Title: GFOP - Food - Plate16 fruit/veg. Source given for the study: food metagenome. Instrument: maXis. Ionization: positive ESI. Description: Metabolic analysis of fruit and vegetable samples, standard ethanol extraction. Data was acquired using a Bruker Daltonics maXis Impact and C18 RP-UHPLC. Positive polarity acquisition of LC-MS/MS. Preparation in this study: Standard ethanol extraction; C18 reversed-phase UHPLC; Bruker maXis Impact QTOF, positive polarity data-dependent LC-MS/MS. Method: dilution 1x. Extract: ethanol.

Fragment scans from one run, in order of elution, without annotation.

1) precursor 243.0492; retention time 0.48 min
<mzs>95.050 98.977 105.034 123.044 133.030 139.041 149.024 151.038 152.046 161.020 178.027 179.034 180.036 183.027 196.097 207.031 241.155</mzs>
<intensities>1171 421 357 1749 309 373 248 1476 273 334 1167 9999 759 489 357 463 2834</intensities>

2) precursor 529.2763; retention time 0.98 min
<mzs>146.060 159.093 188.071 189.074 205.097 206.101</mzs>
<intensities>1217 245 9999 1360 2846 511</intensities>

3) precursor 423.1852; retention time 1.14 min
<mzs>177.008 243.046 261.130 262.135 423.185</mzs>
<intensities>114 126 1018 109 9999</intensities>

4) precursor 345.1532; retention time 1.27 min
<mzs>105.031 135.044 145.030 147.041 149.083 150.091 151.091 163.039 164.041 181.051 206.082 252.089 288.090 326.160 343.151 343.182 345.153</mzs>
<intensities>498 864 445 1087 700 668 419 9999 1182 2683 551 419 456 419 403 456 7846</intensities>

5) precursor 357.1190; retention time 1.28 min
<mzs>105.034 117.034 119.047 135.042 139.004 145.028 146.031 147.044 148.048 149.061 157.014 163.038 175.022 177.055 178.060 203.056</mzs>
<intensities>270 1490 607 366 594 4636 607 6943 864 936 864 1411 415 9999 1391 307</intensities>

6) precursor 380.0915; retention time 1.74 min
<mzs>85.028 131.060 146.070 147.044 163.036 169.023 177.011 177.053 218.039 219.041 220.035 233.030</mzs>
<intensities>267 242 665 1241 471 278 301 529 9999 1247 860 1286</intensities>

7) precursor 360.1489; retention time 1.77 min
<mzs>85.028 91.054 93.070 103.051 105.070 117.000 119.049 121.099 122.025 123.044 131.049 131.088 132.013 132.054 133.096 135.045 135.116 137.060 145.030 145.101 147.044 148.047 149.099 150.090 153.093 163.038 163.075 163.109 165.054 166.059 175.113 177.055 181.125 183.104 193.125 221.118</mzs>
<intensities>307 244 338 335 262 256 295 244 420 913 2722 247 850 253 240 259 630 989 396 295 2417 1647 466 405 250 432 268 621 9999 490 1242 295 262 338 533 1911</intensities>

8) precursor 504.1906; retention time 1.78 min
<mzs>127.040 137.060 147.040 149.060 161.097 163.040 165.055 166.058 175.116 177.053 203.108 204.111 205.116 221.117 222.122 309.097 327.107 383.164</mzs>
<intensities>565 350 547 1399 1260 388 9999 1019 729 1420 9555 2093 371 2363 366 855 337 565</intensities>

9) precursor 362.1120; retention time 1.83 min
<mzs>85.029 98.976 103.054 104.058 110.976 128.986 131.049 132.053 135.069 145.049 146.996 150.090 163.039 163.076 164.081 201.007 219.019 237.029 240.028 255.039 318.040</mzs>
<intensities>401 236 1179 220 217 230 9999 1056 221 262 294 1089 472 1789 235 306 1143 2027 241 549 226</intensities>

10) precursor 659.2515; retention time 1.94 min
<mzs>179.069 180.070 185.043 315.143 317.121 341.121 342.126 343.128</mzs>
<intensities>8456 819 967 205 428 9999 2285 467</intensities>

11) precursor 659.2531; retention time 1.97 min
<mzs>163.039 177.053 179.068 180.071 185.041 315.134 341.121 342.124 343.131 349.091 483.155</mzs>
<intensities>453 464 6254 584 971 306 9999 1726 430 453 375</intensities>

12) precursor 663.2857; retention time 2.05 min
<mzs>181.084 182.088 185.043 343.137 344.141 345.141 622.029</mzs>
<intensities>3003 237 1343 9999 1725 337 648</intensities>
